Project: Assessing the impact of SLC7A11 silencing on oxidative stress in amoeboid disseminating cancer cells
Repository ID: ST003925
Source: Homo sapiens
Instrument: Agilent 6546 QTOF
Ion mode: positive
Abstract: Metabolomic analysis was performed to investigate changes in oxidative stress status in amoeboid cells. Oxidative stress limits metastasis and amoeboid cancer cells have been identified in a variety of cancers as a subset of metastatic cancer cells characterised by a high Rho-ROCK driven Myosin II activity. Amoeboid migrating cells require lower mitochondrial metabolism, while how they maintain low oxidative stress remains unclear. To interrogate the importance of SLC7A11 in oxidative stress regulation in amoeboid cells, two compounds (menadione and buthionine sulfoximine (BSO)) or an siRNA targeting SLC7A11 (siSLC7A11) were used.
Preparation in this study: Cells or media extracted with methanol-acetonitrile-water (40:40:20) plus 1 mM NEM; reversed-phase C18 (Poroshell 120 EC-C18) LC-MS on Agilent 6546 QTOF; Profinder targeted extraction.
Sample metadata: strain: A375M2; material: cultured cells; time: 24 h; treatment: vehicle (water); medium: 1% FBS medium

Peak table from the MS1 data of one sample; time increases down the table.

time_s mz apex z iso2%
616 169.132 1.8e4 - -
616 183.112 1.6e4 - -
616 158.116 1.6e4 - -
616 647.020 1.4e4 - -
616 325.123 1.3e4 - -
616 190.179 1.1e4 - -
616 455.081 1.1e4 - -
616 341.100 9.6e3 - -
616 509.005 9.2e3 - -
616 138.090 8.8e3 - -
616 515.021 8.7e3 - -
616 141.065 8.3e3 - -
616 749.177 8.1e3 - -
616 251.101 7.5e3 - -
616 479.052 7.4e3 - -
616 514.225 7.4e3 - -
616 886.517 6.4e3 1 -
616 374.915 6.2e3 - -
616 633.032 5.8e3 - -
616 690.981 5.6e3 - -
617 857.472 1.3e4 - -
617 406.278 1.1e4 - -
617 743.427 1.1e4 1 -
617 859.662 8.6e3 - -
617 1071.578 8.5e3 - -
617 499.054 7.1e3 - -
617 175.033 6.4e3 - -
617 372.218 6.0e3 - -
617 477.062 5.9e3 - -
618 347.165 1.6e4 - -
618 857.464 1.6e4 - -
618 857.567 1.6e4 - -
618 857.366 1.4e4 - -
618 779.608 1.3e4 - -
618 857.265 1.1e4 2 -
618 779.426 9.8e3 - -
618 857.666 9.6e3 - -
618 426.127 7.3e3 - -
618 1071.454 7.1e3 2 -
618 930.541 6.9e3 - -
618 952.414 6.0e3 - -
618 1071.204 5.5e3 2 -
619 629.311 2.9e4 1 -
619 935.498 2.4e4 1 -
619 609.306 2.3e4 1 -
619 779.517 1.6e4 - -
619 591.354 1.5e4 - -
619 952.516 1.3e4 - -
619 779.698 1.2e4 - -
619 583.290 1.2e4 - -
619 952.626 9.9e3 - -
619 952.849 8.0e3 - -
619 1071.701 6.7e3 - -
619 714.641 6.5e3 3 -
619 952.296 6.2e3 3 -
619 120.080 6.1e3 - -
619 1071.328 6.0e3 2 -
619 859.564 6.0e3 - -
619 955.183 6.0e3 - -
619 396.883 5.9e3 - -
619 404.146 5.9e3 - -
619 1224.522 5.7e3 - -
620 474.231 2.8e4 1 -
620 575.126 1.5e4 - -
620 390.158 1.4e4 1 -
620 194.078 1.0e4 - -
620 779.789 8.8e3 - -
620 952.404 8.4e3 3 -
620 790.883 8.1e3 - -
620 468.252 7.5e3 - -
621 479.244 3.6e4 2 -
621 713.331 1.6e4 1 -
621 195.111 9.5e3 - -
621 714.724 7.4e3 - -
621 476.766 7.3e3 - -
621 791.066 6.6e3 - -
621 480.244 6.3e3 - -
621 675.376 6.2e3 - -
621 857.167 5.8e3 - -
622 779.337 1.1e4 - -
622 565.280 1.1e4 - -
622 870.075 7.8e3 - -
622 966.410 5.5e3 3 -
623 210.109 9.3e3 - -
623 404.199 8.2e3 - -
623 785.410 8.2e3 - -
623 869.772 7.3e3 - -
623 521.253 6.9e3 - -
624 491.124 1.9e4 - -
624 325.122 9.4e3 - -
624 669.001 8.8e3 - -
624 281.109 6.6e3 - -
624 790.974 6.6e3 - -
624 513.105 5.5e3 - -
625 471.058 3.6e4 1 -
625 979.524 2.7e4 1 21
625 295.095 2.2e4 - -
625 144.065 2.0e4 - -
625 112.111 1.9e4 - -
625 493.039 1.7e4 - -
625 158.117 1.5e4 - -
625 183.148 1.5e4 - -
625 141.101 1.3e4 - -
625 974.568 1.1e4 - -
625 455.080 1.0e4 - -
625 551.236 9.6e3 - -
625 490.265 8.6e3 2 -
625 869.871 8.6e3 - -
625 357.213 8.4e3 - -
625 110.975 7.6e3 - -
625 363.082 7.6e3 - -
625 341.099 7.3e3 - -
625 499.054 6.7e3 - -
625 477.062 6.6e3 - -
625 790.794 6.4e3 - -
625 421.201 5.9e3 - -
625 633.030 5.5e3 - -
626 673.336 2.0e4 1 -
626 498.779 1.2e4 2 -
626 173.106 9.3e3 - -
626 635.381 8.4e3 - -
627 453.341 3.7e4 1 -
627 653.331 2.1e4 1 -
627 542.803 1.0e4 2 -
627 491.297 9.5e3 - -
627 869.969 6.9e3 - -
627 627.316 6.8e3 - -
627 133.085 6.3e3 - -
627 840.923 6.2e3 - -
627 648.377 6.1e3 - -
627 776.239 5.9e3 - -
628 371.195 1.0e4 - -
628 269.111 6.2e3 - -
629 757.357 1.6e4 1 -
629 520.792 9.0e3 2 -
629 118.946 7.2e3 - -
629 318.226 6.1e3 - -
630 298.869 1.4e4 - -
630 202.923 1.4e4 - -
630 757.373 1.0e4 - -
630 242.032 9.7e3 - -
630 426.212 8.1e3 - -
630 436.820 5.9e3 - -
630 829.435 5.7e3 - -
630 118.927 5.7e3 - -
631 588.406 2.5e4 1 -
631 1023.551 2.3e4 1 17
631 398.873 1.4e4 - -
631 258.881 1.2e4 - -
631 218.888 1.1e4 - -
631 282.891 9.1e3 - -
631 304.885 9.1e3 - -
631 326.867 7.9e3 - -
631 531.256 7.3e3 2 -
631 218.909 7.2e3 - -
631 590.800 6.5e3 - -
631 604.789 6.2e3 - -
632 412.860 2.8e4 - -
632 391.192 2.8e4 1 -
632 102.925 2.5e4 - -
632 198.939 2.4e4 - -
632 158.080 2.1e4 - -
632 242.916 1.4e4 - -
632 460.252 1.2e4 - -
632 318.141 1.1e4 - -
632 450.808 9.3e3 - -
632 566.842 9.1e3 - -
632 126.936 8.9e3 - -
632 588.823 8.7e3 - -
632 610.804 8.6e3 - -
632 396.883 6.8e3 - -
632 371.990 6.7e3 - -
632 207.923 5.9e3 - -
632 296.915 5.7e3 - -
632 654.768 5.7e3 - -
632 394.851 5.6e3 - -
633 376.891 2.2e4 - -
633 130.085 2.1e4 - -
633 434.843 1.8e4 - -
633 428.827 1.7e4 - -
633 414.128 1.5e4 - -
633 414.838 1.3e4 - -
633 239.966 1.1e4 - -
633 374.902 1.1e4 - -
633 226.055 1.0e4 - -
633 420.855 1.0e4 - -
633 126.127 8.7e3 - -
633 440.859 7.6e3 - -
633 264.897 7.6e3 - -
633 632.786 6.6e3 - -
633 552.854 6.5e3 - -
633 998.940 5.8e3 - -
634 717.363 3.1e4 1 -
634 116.940 2.0e4 - -
634 180.929 1.9e4 - -
634 140.949 1.2e4 - -
634 456.825 1.1e4 - -
634 1065.464 8.0e3 - -
634 626.768 7.4e3 - -
634 323.158 7.3e3 - -
